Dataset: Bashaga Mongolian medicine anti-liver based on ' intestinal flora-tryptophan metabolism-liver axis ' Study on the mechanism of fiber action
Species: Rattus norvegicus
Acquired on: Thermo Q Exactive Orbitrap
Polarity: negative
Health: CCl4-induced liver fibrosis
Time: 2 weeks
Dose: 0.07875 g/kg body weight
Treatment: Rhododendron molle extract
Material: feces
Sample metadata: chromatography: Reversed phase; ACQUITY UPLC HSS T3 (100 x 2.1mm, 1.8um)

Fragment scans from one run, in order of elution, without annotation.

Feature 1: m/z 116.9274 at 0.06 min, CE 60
BEGIN PEAKS
99.9244	100
100.9245	10
116.9272	17
END PEAKS

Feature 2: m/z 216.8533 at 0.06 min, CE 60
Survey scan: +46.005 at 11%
BEGIN PEAKS
61.9870	90
99.9245	53
116.9273	6
124.8900	100
END PEAKS

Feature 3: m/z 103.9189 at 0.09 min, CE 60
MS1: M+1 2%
BEGIN PEAKS
50.8917	5
70.8475	5
74.9355	5
80.1666	5
87.9238	59
100.6317	5
103.9189	100
END PEAKS

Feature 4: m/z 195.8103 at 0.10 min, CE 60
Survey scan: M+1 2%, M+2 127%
BEGIN PEAKS
61.9869	24
103.9188	100
END PEAKS

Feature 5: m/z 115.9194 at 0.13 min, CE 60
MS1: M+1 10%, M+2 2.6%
BEGIN PEAKS
99.9244	100
END PEAKS

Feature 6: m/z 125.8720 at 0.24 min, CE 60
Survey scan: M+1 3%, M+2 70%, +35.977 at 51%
BEGIN PEAKS
54.7464	45
92.3409	56
119.3468	51
125.8721	100
END PEAKS

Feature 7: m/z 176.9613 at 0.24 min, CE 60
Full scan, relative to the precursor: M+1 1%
BEGIN PEAKS
58.9704	6
61.9869	6
94.9917	100
110.9608	4
124.8792	4
132.9711	5
END PEAKS

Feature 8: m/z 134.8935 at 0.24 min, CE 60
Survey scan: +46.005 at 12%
BEGIN PEAKS
80.0703	87
108.0001	99
131.0837	100
END PEAKS

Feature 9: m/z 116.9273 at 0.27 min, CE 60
BEGIN PEAKS
99.9244	100
100.9246	9
116.9271	16
END PEAKS

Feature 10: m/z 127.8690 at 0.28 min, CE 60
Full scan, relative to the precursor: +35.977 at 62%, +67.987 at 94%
BEGIN PEAKS
52.7830	83
59.4161	95
63.2913	86
99.1148	100
117.2776	98
122.0962	98
END PEAKS

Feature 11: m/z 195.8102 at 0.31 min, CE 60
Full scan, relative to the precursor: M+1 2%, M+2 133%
BEGIN PEAKS
61.9869	24
103.9188	100
END PEAKS

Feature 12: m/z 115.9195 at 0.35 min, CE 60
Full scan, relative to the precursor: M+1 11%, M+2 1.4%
BEGIN PEAKS
99.9244	100
END PEAKS

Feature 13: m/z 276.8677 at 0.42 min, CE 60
BEGIN PEAKS
61.9870	80
110.1008	81
124.1065	77
129.0953	88
146.9616	92
172.1907	100
END PEAKS

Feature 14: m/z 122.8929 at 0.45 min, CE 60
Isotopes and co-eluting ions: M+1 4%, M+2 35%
BEGIN PEAKS
87.8848	23
87.9237	100
92.3405	30
END PEAKS

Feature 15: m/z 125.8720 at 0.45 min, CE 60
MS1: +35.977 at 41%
BEGIN PEAKS
70.9883	87
71.9273	83
84.0038	100
91.1031	79
END PEAKS

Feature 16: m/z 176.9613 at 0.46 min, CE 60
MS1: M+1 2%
BEGIN PEAKS
61.9869	8
88.9810	6
94.9916	100
END PEAKS

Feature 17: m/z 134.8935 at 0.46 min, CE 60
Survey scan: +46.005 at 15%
BEGIN PEAKS
88.0044	96
100.9379	100
128.1078	95
END PEAKS

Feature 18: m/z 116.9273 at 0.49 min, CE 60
BEGIN PEAKS
99.9244	100
100.9246	9
116.9272	16
END PEAKS

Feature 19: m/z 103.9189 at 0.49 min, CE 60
BEGIN PEAKS
59.6992	4
69.0662	5
87.9239	77
92.3403	6
103.9190	100
END PEAKS

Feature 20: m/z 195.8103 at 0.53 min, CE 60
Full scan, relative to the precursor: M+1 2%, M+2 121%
BEGIN PEAKS
61.9869	26
103.9188	100
END PEAKS

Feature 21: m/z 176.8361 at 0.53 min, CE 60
BEGIN PEAKS
58.9703	5
61.9869	6
88.9808	6
94.9916	100
END PEAKS

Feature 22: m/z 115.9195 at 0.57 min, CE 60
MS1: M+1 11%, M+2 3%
BEGIN PEAKS
99.9244	100
END PEAKS

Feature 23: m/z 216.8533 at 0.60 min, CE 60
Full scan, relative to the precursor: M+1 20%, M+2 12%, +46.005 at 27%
BEGIN PEAKS
61.9869	92
99.9242	26
124.8899	100
END PEAKS

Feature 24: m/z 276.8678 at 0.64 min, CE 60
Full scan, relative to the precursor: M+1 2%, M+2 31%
BEGIN PEAKS
53.7126	60
56.6267	59
79.5894	70
94.5063	91
107.6447	70
118.5384	100
173.3890	67
215.3208	76
END PEAKS

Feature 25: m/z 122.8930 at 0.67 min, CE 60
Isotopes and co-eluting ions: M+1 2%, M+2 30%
BEGIN PEAKS
60.6536	37
60.7983	36
63.2866	43
63.4384	38
66.6570	38
77.3747	41
87.9239	100
92.3445	58
97.3764	45
98.4184	41
END PEAKS

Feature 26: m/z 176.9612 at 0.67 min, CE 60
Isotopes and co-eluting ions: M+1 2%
BEGIN PEAKS
58.9704	5
88.9809	6
94.9917	100
132.9714	4
END PEAKS

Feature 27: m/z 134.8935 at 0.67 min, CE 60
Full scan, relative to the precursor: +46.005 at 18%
BEGIN PEAKS
50.9071	81
53.5650	74
63.6151	72
75.4070	78
80.1412	100
118.9111	80
124.3280	88
END PEAKS

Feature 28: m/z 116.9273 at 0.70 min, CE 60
BEGIN PEAKS
99.9244	100
100.9245	11
116.9272	15
END PEAKS

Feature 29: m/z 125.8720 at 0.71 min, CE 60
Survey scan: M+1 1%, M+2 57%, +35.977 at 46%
BEGIN PEAKS
74.0265	100
111.7425	99
117.2550	99
END PEAKS

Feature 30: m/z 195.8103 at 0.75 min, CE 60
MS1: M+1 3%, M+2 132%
BEGIN PEAKS
61.9869	24
103.9188	100
END PEAKS
